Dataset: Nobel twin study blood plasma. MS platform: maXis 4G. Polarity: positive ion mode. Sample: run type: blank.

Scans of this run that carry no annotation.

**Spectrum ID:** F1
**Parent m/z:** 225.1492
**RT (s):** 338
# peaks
225.150:9999
212.949:763
210.012:907
202.136:887
197.084:721
193.092:1134
192.007:1134
191.004:969
183.104:784
163.007:1608
161.969:680
153.017:804
141.962:660
135.076:660
123.080:866
109.098:721
107.052:866
99.084:742

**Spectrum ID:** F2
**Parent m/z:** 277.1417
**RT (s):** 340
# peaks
275.289:6127
274.125:4353
258.026:9999
243.010:5966
234.039:7097
232.918:6774
228.999:3710
217.084:5323
212.910:5161
201.012:4353
183.029:5804
172.953:4838
171.037:5161
166.860:6612
159.004:5804
123.083:5323
115.112:4515
99.987:4353

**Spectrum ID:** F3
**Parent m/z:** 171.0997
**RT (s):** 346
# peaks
171.100:9999
160.932:1177
153.090:1765
149.941:1092
149.093:1177
148.979:1428
148.068:1891
147.989:1092
146.998:1092
142.019:1638
129.015:1008
128.990:1681
127.036:2016
125.097:4328
107.017:1512
100.990:1218
84.960:1387
82.026:1471

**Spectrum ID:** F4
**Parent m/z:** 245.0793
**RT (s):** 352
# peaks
245.080:9999
243.127:626
210.927:337
205.135:892
204.958:771
200.029:771
186.817:651
176.998:651
176.026:1133
154.010:1084
133.104:915

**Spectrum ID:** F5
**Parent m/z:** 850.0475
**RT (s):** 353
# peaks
850.049:1858
810.003:393
809.006:1382
808.000:9999
675.994:793
245.940:329

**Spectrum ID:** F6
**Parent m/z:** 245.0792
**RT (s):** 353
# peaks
245.081:9999
227.166:582
227.135:969
206.037:665
204.953:693
203.099:1246
185.111:720
167.929:914
167.141:776
163.008:886
160.997:720
159.967:1191
154.981:1163
149.012:886
147.116:942
124.087:776
101.061:1080
100.999:1136

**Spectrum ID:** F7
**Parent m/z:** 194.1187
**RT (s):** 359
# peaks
194.120:9999
183.015:812
177.164:870
175.077:898
171.031:609
170.989:1044
153.129:1362
152.111:840
135.104:928
135.046:3361
134.968:986
134.012:493
90.902:956
83.022:782

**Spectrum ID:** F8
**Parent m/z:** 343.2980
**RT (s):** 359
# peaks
341.154:1144
325.260:899
320.989:899
296.927:1035
296.884:1280
291.032:954
285.068:1362
269.211:1117
258.898:872
254.902:981
240.231:9999
228.926:1008
173.037:1035
141.093:1063
132.106:1035
95.087:1008
81.069:1172
77.003:981

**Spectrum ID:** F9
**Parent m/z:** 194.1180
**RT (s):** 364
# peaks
194.120:9999
170.986:1114
169.963:918
168.907:1311
161.067:1902
160.013:1344
159.013:655
157.010:1049
156.947:1147
153.028:984
152.897:754
149.094:1049
137.987:1049
135.042:3310
134.966:1016
123.046:1246
84.961:1049
83.023:754

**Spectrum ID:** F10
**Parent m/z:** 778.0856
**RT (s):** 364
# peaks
736.038:3095
734.935:1307
732.995:1335
715.047:1136
695.006:2187
693.994:9999
622.009:1221
561.972:2130
523.055:1307
470.930:1164
336.758:1080
317.940:1164
313.086:1080
243.925:1080
233.128:1108
223.933:2074
219.992:1051
149.060:1221

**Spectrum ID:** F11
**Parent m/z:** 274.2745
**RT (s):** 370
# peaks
274.277:9999
272.263:727
258.082:852
256.263:627
255.255:1854
255.189:551
250.890:852
233.213:977
229.079:677
219.058:601
217.085:927
203.058:752
183.035:1128
178.014:526
164.999:501
152.947:727
150.872:551
111.037:1028

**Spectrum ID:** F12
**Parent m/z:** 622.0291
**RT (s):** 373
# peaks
622.032:9999
558.016:309
540.003:1113
507.043:211
477.980:376
349.971:243
336.950:255
321.014:211
267.942:211
247.931:196
246.927:247
245.937:227
244.936:204
243.943:215
229.077:200
228.912:239
191.962:200
164.965:243

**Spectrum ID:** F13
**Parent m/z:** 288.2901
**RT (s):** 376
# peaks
269.841:6482
265.951:6666
264.043:6666
248.172:9999
247.044:6666
245.018:6850
237.034:7776
234.178:8885
223.162:6666
208.215:6666
203.037:6850
202.106:7591
190.851:9630
184.131:6666
184.091:6482
171.107:7591
106.086:6666
81.068:6293

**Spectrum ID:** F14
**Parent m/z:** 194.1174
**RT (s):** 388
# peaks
194.119:9999
182.043:598
177.031:513
175.150:769
171.958:547
170.994:632
170.950:871
154.935:598
141.027:581
137.056:496
136.075:666
135.044:4323
134.965:496
134.890:513
133.970:684
107.089:906
93.069:496
83.020:632

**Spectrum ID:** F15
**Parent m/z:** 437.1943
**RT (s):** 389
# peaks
437.190:9999
434.783:3081
419.231:1566
400.684:1717
367.022:1666
364.089:1566
358.968:1919
342.876:1566
317.197:1363
303.107:1970
252.875:1515
251.163:2474
243.905:1767
209.075:1616
192.986:1566
140.920:1717
123.045:2273
119.016:1817

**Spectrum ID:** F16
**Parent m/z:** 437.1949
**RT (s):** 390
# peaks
437.198:9999
399.261:1500
397.238:1227
396.952:1545
376.904:1363
374.883:1590
326.677:1227
320.881:1409
310.957:1545
298.051:1227
294.905:1182
286.957:1363
282.904:2046
215.058:1590
185.034:1637
135.122:1727
83.020:1500
81.073:1409

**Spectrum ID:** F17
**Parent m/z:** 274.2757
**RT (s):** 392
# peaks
274.274:9999
258.013:1111
256.255:1786
254.218:1389
252.878:1627
251.111:1310
247.000:1269
233.978:2301
233.113:1111
230.250:1428
228.040:1389
214.954:1150
195.052:1468
186.092:1349
172.986:1071
157.090:1071
149.984:1071
106.088:1865

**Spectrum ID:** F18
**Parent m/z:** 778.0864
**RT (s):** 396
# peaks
778.093:4948
736.050:2154
694.999:2020
693.995:9999
682.989:1313
549.962:1279
458.060:1817
447.735:1346
433.078:1279
382.176:1448
357.965:1616
345.980:1817
254.154:1549
243.940:1313
213.114:1313
182.093:1817
110.073:1413
88.039:2121

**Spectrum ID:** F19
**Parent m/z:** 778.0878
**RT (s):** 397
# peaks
778.081:1084
755.541:2303
737.035:1301
736.037:5473
735.084:1437
695.004:1626
693.989:9999
693.937:1111
610.943:1544
527.811:1193
471.370:1057
429.961:1057
423.403:1057
297.932:1355
281.172:1138
237.944:1030
179.071:1138
157.009:1138

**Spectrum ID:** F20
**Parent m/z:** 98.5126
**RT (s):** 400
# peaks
96.009:3464
89.870:366
88.024:4853
87.005:9999
78.000:1073

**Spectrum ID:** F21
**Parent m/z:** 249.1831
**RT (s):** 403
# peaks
249.183:9999
207.989:923
207.110:984
204.885:1230
195.038:923
169.018:1723
163.076:892
160.986:1169
155.007:1354
150.936:923
140.068:1200
134.935:1077
129.069:1046
125.094:1108
123.086:1046
101.058:923
98.974:923
76.929:984

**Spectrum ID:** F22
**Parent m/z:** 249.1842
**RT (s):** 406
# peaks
249.184:9999
246.105:1214
245.091:1440
207.112:1158
198.034:961
191.107:961
186.873:961
174.046:1130
169.179:1186
169.054:1638
166.003:932
159.997:1158
135.081:1074
133.062:1045
124.087:1102
120.092:1017
109.100:1074
98.976:989

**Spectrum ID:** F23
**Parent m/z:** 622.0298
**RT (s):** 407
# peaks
622.028:9999
540.019:1255
438.195:566
437.203:627
393.967:445
351.959:379
311.952:314
307.965:293
291.948:359
289.948:303
277.078:334
274.933:293
267.943:369
246.920:602
232.924:349
228.914:324
225.929:339
125.991:293

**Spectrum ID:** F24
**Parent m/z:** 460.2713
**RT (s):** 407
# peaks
460.272:1996
417.222:925
415.213:2196
382.958:581
367.155:925
281.143:708
273.184:653
202.115:653
188.033:599
153.092:671
136.087:671
135.080:2795
129.064:599
125.061:871
119.087:9999
117.072:744
113.061:617
101.026:762

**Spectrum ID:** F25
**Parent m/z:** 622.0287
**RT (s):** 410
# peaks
622.028:9999
558.016:505
540.002:666
477.983:198
437.194:1066
413.978:198
290.939:232
285.951:198
269.936:326
268.925:198
267.939:385
248.982:247
243.939:224
228.912:198
212.916:206
186.962:202
125.989:198
99.991:191

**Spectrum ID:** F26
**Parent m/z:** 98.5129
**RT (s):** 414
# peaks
97.011:4401
96.009:8974
95.013:1709
88.047:1196
88.010:1581
87.005:9999
80.993:1538
77.895:1581

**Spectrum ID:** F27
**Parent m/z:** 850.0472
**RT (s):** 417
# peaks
850.051:2115
809.005:1605
807.998:9999
776.747:304
695.979:357
655.968:429
543.959:371
523.949:573
451.948:308
438.195:438
299.931:511
248.915:573
212.916:313

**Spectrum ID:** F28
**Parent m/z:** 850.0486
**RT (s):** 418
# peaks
850.044:1557
841.873:365
809.006:2025
808.001:9999
675.996:648
319.936:340
248.914:316
245.933:410
227.931:394
115.041:365
86.097:459

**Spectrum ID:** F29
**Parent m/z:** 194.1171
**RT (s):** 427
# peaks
194.121:9999
180.015:1327
176.055:810
165.105:810
155.072:1474
151.995:884
149.009:810
148.011:934
138.066:934
135.044:4250
135.008:1007
134.964:983
133.085:1769
110.070:1523
107.090:1105
101.005:1007
98.987:1032
80.948:1056

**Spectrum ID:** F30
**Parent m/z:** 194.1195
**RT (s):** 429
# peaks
194.120:9999
186.921:1319
175.154:981
172.069:1503
171.012:981
170.985:1227
167.072:1902
159.020:1932
141.068:981
135.044:2423
134.964:1472
134.942:1257
126.091:1074
125.103:1319
98.943:1135
91.058:1871
89.060:1196
83.023:3589

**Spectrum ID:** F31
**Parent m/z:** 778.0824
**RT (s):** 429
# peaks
741.108:1542
737.049:1542
736.053:3242
732.979:1699
695.166:1660
694.997:3440
693.985:9999
454.232:1739
449.960:2846
429.949:2529
388.952:1660
388.810:1501
348.977:1501
317.937:4585
295.939:2253
241.939:2055
217.131:1897
151.024:1462

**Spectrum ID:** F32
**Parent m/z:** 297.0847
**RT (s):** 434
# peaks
286.091:4692
283.030:5800
282.061:7529
281.056:5678
279.220:9999
262.943:5185
261.104:3950
254.934:3828
247.096:3950
238.967:3828
238.122:7035
225.041:4321
201.009:4692
192.985:4692
162.912:3828
124.122:4567
117.073:4567
98.986:6542

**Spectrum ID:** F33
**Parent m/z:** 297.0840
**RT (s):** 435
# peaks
297.086:6630
281.052:9662
280.236:4719
279.237:9999
267.000:4831
239.248:6069
232.959:4494
225.045:8090
213.118:6181
205.022:4831
192.921:4719
191.141:4382
133.062:5620
121.099:5170
114.957:5620
109.107:4270
99.049:5058
83.086:5058

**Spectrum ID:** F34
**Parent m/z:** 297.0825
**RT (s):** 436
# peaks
295.224:6000
284.045:7817
281.333:9638
281.169:7089
281.129:7817
239.239:5820
237.125:6000
222.044:6181
216.868:8363
215.045:6908
184.079:9999
157.105:7270
153.006:6181
150.907:6362
137.100:7089
123.125:7270
122.101:9091
119.089:8910

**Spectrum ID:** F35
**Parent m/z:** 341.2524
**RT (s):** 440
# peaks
341.251:9999
323.241:3296
305.087:1288
303.158:2424
284.889:1553
281.955:1250
281.154:1553
262.858:1288
238.983:1553
191.180:1628
185.020:1250
159.042:1932
136.933:1288
121.098:1288
113.059:1401
111.080:1553
95.082:1515
83.022:1288

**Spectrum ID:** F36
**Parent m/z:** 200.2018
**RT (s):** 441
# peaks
200.204:9999
183.155:757
183.015:757
177.073:1273
165.004:697
164.922:939
163.147:970
160.142:697
159.002:1909
157.976:606
135.962:757
132.957:1302
128.949:1030
117.020:637
102.951:970
96.996:939
88.078:1424
79.049:1424

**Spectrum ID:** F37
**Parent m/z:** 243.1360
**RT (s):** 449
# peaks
243.135:9999
226.217:822
218.128:1424
209.004:712
207.030:630
201.053:876
200.976:795
198.990:986
185.995:1506
184.090:740
184.044:986
179.022:876
162.008:657
148.115:904
141.955:2137
140.003:630
136.875:1424
98.989:1369

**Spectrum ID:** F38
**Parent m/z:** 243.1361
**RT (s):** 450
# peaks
243.137:9999
204.022:278
203.032:512
201.122:789
201.058:395
177.007:482
176.981:322
165.089:731
163.145:438
159.977:482
155.084:468
140.995:702
131.999:555
125.094:1082
123.118:1038
83.086:526
83.048:512
82.948:453

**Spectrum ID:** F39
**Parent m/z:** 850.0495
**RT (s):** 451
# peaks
850.052:2026
833.565:451
810.007:396
809.001:2112
808.002:9999
807.875:361
675.980:602
451.972:306
319.936:416
244.933:351
175.990:331

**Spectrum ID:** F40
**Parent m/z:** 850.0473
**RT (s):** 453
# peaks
850.057:2113
809.005:1947
808.002:9999
675.974:418

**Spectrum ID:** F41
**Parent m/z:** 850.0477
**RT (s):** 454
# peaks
850.047:1998
809.007:1380
808.001:9999
583.975:352
451.963:441
319.933:392
317.941:387
245.936:460
235.978:382
227.923:548
212.915:372

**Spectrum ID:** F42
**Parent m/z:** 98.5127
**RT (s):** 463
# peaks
97.011:876
96.009:9999
88.026:876
88.006:3552
87.004:2553
77.996:925

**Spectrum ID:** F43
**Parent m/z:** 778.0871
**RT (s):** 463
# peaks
751.049:795
736.042:2688
695.003:1075
693.991:9999
634.504:1098
562.018:795
440.008:911
430.951:818
376.930:818
297.923:1285
200.073:888
188.838:981
175.991:818
171.015:958
164.960:818
155.982:2009
124.082:1215
101.069:911

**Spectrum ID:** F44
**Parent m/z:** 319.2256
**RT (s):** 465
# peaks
319.230:9999
317.194:1180
294.967:1215
285.128:1979
271.207:1562
257.918:1493
257.247:1180
245.902:903
235.085:1354
233.052:1354
229.079:972
212.947:2084
211.961:1077
209.082:798
167.005:1423
160.982:1146
142.076:417

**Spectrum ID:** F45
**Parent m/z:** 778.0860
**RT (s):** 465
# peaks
778.092:2231
737.034:1075
736.042:3996
717.017:912
694.994:2191
693.992:9999
683.063:872
429.950:1297
332.786:872
302.882:912
299.057:933
284.011:1034
252.939:933
243.944:872
225.930:1420
194.877:933
120.079:872
80.949:1359

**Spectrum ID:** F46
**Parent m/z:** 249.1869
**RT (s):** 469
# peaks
249.184:9999
233.080:302
212.141:646
205.039:343
203.026:618
202.953:467
195.126:357
193.122:3640
188.040:577
172.987:412
171.104:549
163.021:398
158.986:384
154.965:343
148.901:316
133.963:371
90.977:701
84.960:179

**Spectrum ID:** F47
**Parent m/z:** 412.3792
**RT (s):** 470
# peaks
412.381:9999
402.069:871
371.165:2087
352.253:917
345.202:895
312.296:1032
272.261:1147
267.176:917
262.944:986
256.239:780
255.231:986
232.925:917
216.926:780
213.007:826
123.040:757
115.025:871
102.094:1009
85.066:917

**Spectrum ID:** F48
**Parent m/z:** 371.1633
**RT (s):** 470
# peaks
369.273:7038
348.729:9999
331.314:8889
315.013:6851
310.837:7038
305.048:6296
301.014:6296
286.988:6296
279.010:6670
277.170:6851
276.890:6851
273.194:6483
236.859:7038
205.131:7966
202.083:7038
190.997:7038
123.119:7038
77.004:6109

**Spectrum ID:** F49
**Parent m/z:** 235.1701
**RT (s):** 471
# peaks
235.171:9999
224.029:467
201.164:584
195.135:402
193.112:389
180.111:428
179.109:1478
174.973:441
172.002:415
167.867:532
159.909:376
153.941:649
151.945:480
147.043:545
134.964:363
132.106:597
128.034:428
107.014:441

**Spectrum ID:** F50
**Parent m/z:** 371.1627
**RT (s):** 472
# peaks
371.165:9999
369.303:1305
369.273:1565
369.004:1870
338.883:1609
331.139:1609
312.153:1174
310.954:1305
303.024:1565
302.986:1870
290.144:1651
281.224:1565
271.062:1261
268.891:1305
267.953:1348
239.108:1174
221.191:1478
95.016:1261

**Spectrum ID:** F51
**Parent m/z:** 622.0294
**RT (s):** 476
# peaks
622.031:9999
540.008:1009
477.984:643
475.986:379
456.001:361
416.960:286
413.969:397
393.973:643
331.953:595
309.947:432
289.947:322
288.937:330
269.936:326
267.943:551
247.933:264
243.940:309
229.920:582
125.992:291

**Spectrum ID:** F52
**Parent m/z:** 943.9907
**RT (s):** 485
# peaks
943.978:9999
935.865:1638
660.640:1509
651.635:1466
646.603:2241
570.116:1594
526.250:1337
458.837:1982
457.061:1337
381.247:2156
300.057:1379
231.080:1293
230.843:1422
222.129:1379
177.098:1853
174.884:1466
171.030:1379
136.923:1551

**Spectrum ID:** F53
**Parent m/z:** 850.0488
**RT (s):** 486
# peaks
850.051:1229
847.539:672
809.002:1229
808.002:9999
675.980:1482
359.939:352
248.912:319
246.924:386
245.935:446

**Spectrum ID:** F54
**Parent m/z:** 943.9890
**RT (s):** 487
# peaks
943.996:9999
903.035:1489
888.389:1404
844.649:1660
765.948:1617
691.365:1872
653.351:1660
599.234:1362
566.264:1319
487.012:1446
417.219:1489
406.870:1999
371.041:2170
303.228:1234
303.131:1191
300.939:1744
195.097:1362
185.037:1532

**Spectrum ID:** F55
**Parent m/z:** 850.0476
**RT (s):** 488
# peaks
850.050:1467
809.007:1573
808.003:9999
807.904:352
754.252:339
675.980:498
655.971:631
564.950:312
561.973:438
543.965:664
513.738:339
503.950:325
320.931:525
299.928:325
267.111:425
245.935:571
227.930:611
151.005:452

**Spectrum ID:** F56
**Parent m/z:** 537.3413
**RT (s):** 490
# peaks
537.337:9999
522.043:1114
519.272:1028
507.512:4143
471.093:1343
438.673:1142
413.301:1229
391.002:1315
364.983:1229
335.124:1171
334.815:1200
328.945:1142
314.191:1229
304.022:1200
303.924:1428
253.056:1428
234.198:1000
196.097:1114

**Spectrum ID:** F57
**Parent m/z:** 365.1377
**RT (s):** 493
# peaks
365.136:9999
359.244:976
345.152:950
329.966:1108
329.294:871
283.048:871
275.149:923
255.099:818
254.083:1029
238.075:844
222.997:844
221.113:818
184.097:1135
178.949:1187
176.974:1293
171.020:871
156.911:1135
109.101:1055

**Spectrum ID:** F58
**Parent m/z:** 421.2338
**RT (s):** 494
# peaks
421.236:9999
419.181:9999
400.010:1808
362.723:1461
359.255:1500
348.946:1461
347.221:1922
345.243:2192
321.157:1538
314.884:1423
300.336:1346
283.141:1808
264.988:1577
248.805:1384
233.077:1384
217.078:1538
176.036:1692
93.071:1577

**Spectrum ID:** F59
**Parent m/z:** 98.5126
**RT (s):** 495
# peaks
97.010:9525
96.011:9999
88.005:912
87.004:3869
85.024:1131
79.023:1533
78.998:620
77.999:1204

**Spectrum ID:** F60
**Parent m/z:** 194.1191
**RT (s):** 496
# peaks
194.118:9999
190.983:1232
188.991:423
171.977:1162
170.995:1197
170.949:774
136.048:1197
135.044:1971
133.066:986
132.951:1056
117.992:880
114.972:1232
97.993:1056
83.023:2888

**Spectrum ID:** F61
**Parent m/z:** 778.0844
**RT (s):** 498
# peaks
736.038:7172
694.994:2453
693.992:9999
691.960:1087
663.629:1615
623.754:1087
569.184:1149
527.064:1273
522.058:1490
381.243:1087
376.736:1087
295.154:1522
225.932:2856
208.969:1428
201.094:1118
151.117:1149
149.014:1149
126.029:1305

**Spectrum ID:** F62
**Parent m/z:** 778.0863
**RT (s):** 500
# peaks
778.091:1018
736.042:3576
693.990:9999
544.797:1097
523.122:992
521.967:1122
449.950:1540
357.944:1122
248.911:940
243.943:1515
242.009:966
225.929:2297
216.950:1254
215.967:1435
215.119:1175
187.793:1201
139.095:1070
121.081:992

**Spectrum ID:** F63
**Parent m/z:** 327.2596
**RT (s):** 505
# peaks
322.150:8111
310.263:6229
307.087:5471
306.157:9999
303.151:6037
269.115:6229
268.161:6981
267.271:7359
267.160:7925
258.137:6415
197.074:6415
195.104:8303
147.084:6602
143.003:9434
133.066:6037
131.117:9434
108.047:6415
95.016:6602

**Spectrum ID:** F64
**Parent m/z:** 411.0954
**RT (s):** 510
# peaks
411.097:9999
375.825:499
371.137:551
370.983:774
370.091:499
359.250:1239
330.859:602
289.181:602
271.083:533
270.820:585
254.075:637
246.082:757
222.977:499
220.934:740
197.088:740
195.145:619
158.087:723
130.999:619

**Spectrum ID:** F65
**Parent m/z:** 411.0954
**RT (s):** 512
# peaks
411.092:9999
379.245:884
358.972:663
350.987:763
311.976:723
308.949:643
301.141:964
297.966:723
268.993:1164
230.963:663
228.025:1265
226.047:1285
200.016:743
169.894:643
165.165:643
158.071:663
123.080:1526
98.978:923

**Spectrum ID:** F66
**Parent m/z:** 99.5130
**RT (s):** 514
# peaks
97.030:3598
97.012:6645
96.007:1488
94.029:1695
89.003:2561
88.903:519
88.006:9999
87.006:6782
86.869:1072
79.997:1349
79.000:1315

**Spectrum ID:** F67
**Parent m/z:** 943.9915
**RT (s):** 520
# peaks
943.987:9999
798.001:1999
714.545:1720
666.683:1479
648.708:1400
527.254:1560
495.389:2280
484.183:1960
369.166:1520
356.953:1760
324.844:1440
291.056:1760
253.098:2080
226.120:2040
181.084:1520
178.099:1720
130.112:2199
99.044:1520

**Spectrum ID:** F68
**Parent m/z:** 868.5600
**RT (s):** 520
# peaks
868.559:9999
852.358:2267
828.535:2209
603.536:2035
551.262:1976
529.974:2267
489.069:2093
420.024:2093
385.200:2209
287.997:2151
287.111:1976
285.997:2151
234.157:2093
197.055:1976
183.038:2151
133.021:2035
84.078:2035
84.046:4360

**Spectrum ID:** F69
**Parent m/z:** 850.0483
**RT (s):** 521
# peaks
850.046:2181
809.001:2556
807.997:9999
695.978:471
675.990:348
563.978:390
391.945:316
299.929:471
248.917:454
243.941:348
228.912:428
227.928:471
205.109:369
175.988:380
113.136:412

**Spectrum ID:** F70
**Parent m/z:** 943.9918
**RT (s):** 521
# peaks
943.992:9999
870.064:1583
802.954:1660
772.739:1351
732.584:1544
657.947:1428
566.694:1197
565.956:1351
502.057:1197
438.940:1699
415.215:2008
376.962:1428
232.840:1467
197.123:1467
197.079:1699
185.090:1390
180.951:1737
148.957:1274

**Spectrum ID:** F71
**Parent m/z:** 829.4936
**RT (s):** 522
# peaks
829.494:9999
826.565:674
826.532:674
825.560:895
790.978:362
757.398:362
755.079:608
691.038:402
689.520:320
655.922:329
595.299:386
579.299:402
234.148:402
227.923:534
206.919:320
201.123:444
196.135:402
124.035:312

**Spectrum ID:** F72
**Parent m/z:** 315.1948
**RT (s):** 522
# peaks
315.195:9999
304.191:1234
297.257:1319
279.232:1106
270.819:1149
257.250:1446
240.112:1277
214.931:1021
213.007:1660
202.946:1575
195.172:1532
184.111:1191
137.101:1404
136.011:1872
123.121:1404
105.029:1575
97.066:1446
95.050:1149

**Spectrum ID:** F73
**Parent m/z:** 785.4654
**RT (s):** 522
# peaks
785.463:9999
783.523:536
783.441:427
781.538:536
762.005:460
655.022:492
589.133:427
564.699:416
552.282:405
481.173:438
449.754:427
419.188:646
273.090:449
184.076:2724
177.116:525
115.085:547
104.110:394
86.099:405

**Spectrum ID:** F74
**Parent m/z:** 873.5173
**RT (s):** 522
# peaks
873.519:9999
870.572:1808
791.018:996
737.549:959
632.812:1033
509.272:1328
445.153:1439
433.153:1218
424.959:1070
412.846:959
408.756:996
384.757:996
372.846:1033
350.103:959
316.774:1365
207.012:1291
123.044:1181
121.063:1033
